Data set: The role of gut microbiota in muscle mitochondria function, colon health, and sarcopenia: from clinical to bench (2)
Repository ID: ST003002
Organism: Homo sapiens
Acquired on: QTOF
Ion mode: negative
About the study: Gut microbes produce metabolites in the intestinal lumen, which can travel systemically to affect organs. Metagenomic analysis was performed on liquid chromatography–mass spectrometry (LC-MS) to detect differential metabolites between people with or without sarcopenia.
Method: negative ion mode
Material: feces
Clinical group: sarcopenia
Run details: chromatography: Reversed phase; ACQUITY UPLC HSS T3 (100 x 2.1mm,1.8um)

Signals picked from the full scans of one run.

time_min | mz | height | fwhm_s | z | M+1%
4.20 | 103.920 | 3.7e2 | 8 | - | -
4.21 | 337.121 | 9.3e2 | 3 | - | -
4.21 | 257.139 | 5.6e2 | 4 | - | -
4.21 | 463.981 | 4.9e2 | 2 | - | -
4.22 | 364.139 | 1.0e3 | 3 | - | -
4.22 | 461.985 | 5.4e2 | 2 | - | -
4.22 | 361.165 | 4.8e2 | 2 | - | -
4.22 | 303.107 | 3.1e2 | 2 | - | -
4.23 | 307.166 | 7.4e2 | 5 | - | -
4.23 | 811.350 | 4.6e2 | 2 | - | -
4.24 | 392.097 | 6.8e2 | 4 | - | -
4.24 | 345.154 | 4.3e2 | 2 | - | -
4.25 | 599.267 | 1.2e3 | 2 | - | -
4.25 | 648.112 | 1.0e3 | 3 | - | -
4.25 | 646.116 | 9.7e2 | 3 | - | -
4.25 | 605.223 | 8.6e2 | 3 | - | -
4.25 | 543.232 | 7.6e2 | 3 | 1 | 39
4.25 | 287.149 | 7.3e2 | 5 | - | -
4.25 | 628.180 | 7.0e2 | 3 | - | -
4.25 | 567.277 | 6.1e2 | 3 | - | -
4.25 | 373.093 | 4.9e2 | 4 | - | -
4.25 | 585.200 | 4.4e2 | 2 | - | -
4.25 | 265.144 | 4.3e2 | 3 | - | -
4.25 | 538.186 | 3.5e2 | 2 | - | -
4.25 | 482.285 | 9.2e2 | 9 | 1 | 32
4.25 | 455.134 | 8.0e2 | 5 | - | -
4.25 | 460.217 | 3.2e2 | 3 | - | -
4.26 | 801.404 | 1.1e3 | 2 | - | -
4.26 | 475.218 | 7.9e2 | 5 | - | -
4.26 | 428.134 | 4.9e2 | 3 | - | -
4.26 | 453.117 | 3.0e2 | 5 | - | -
4.27 | 273.134 | 4.5e2 | 4 | - | -
4.27 | 259.049 | 4.3e2 | 3 | - | -
4.28 | 241.123 | 1.3e3 | 3 | - | -
4.28 | 439.987 | 1.3e3 | 3 | - | -
4.28 | 631.253 | 8.6e2 | 2 | - | -
4.28 | 429.115 | 6.2e2 | 3 | - | -
4.28 | 199.097 | 6.1e2 | 5 | - | -
4.28 | 479.959 | 5.5e2 | 2 | - | -
4.28 | 310.128 | 4.9e2 | 2 | - | -
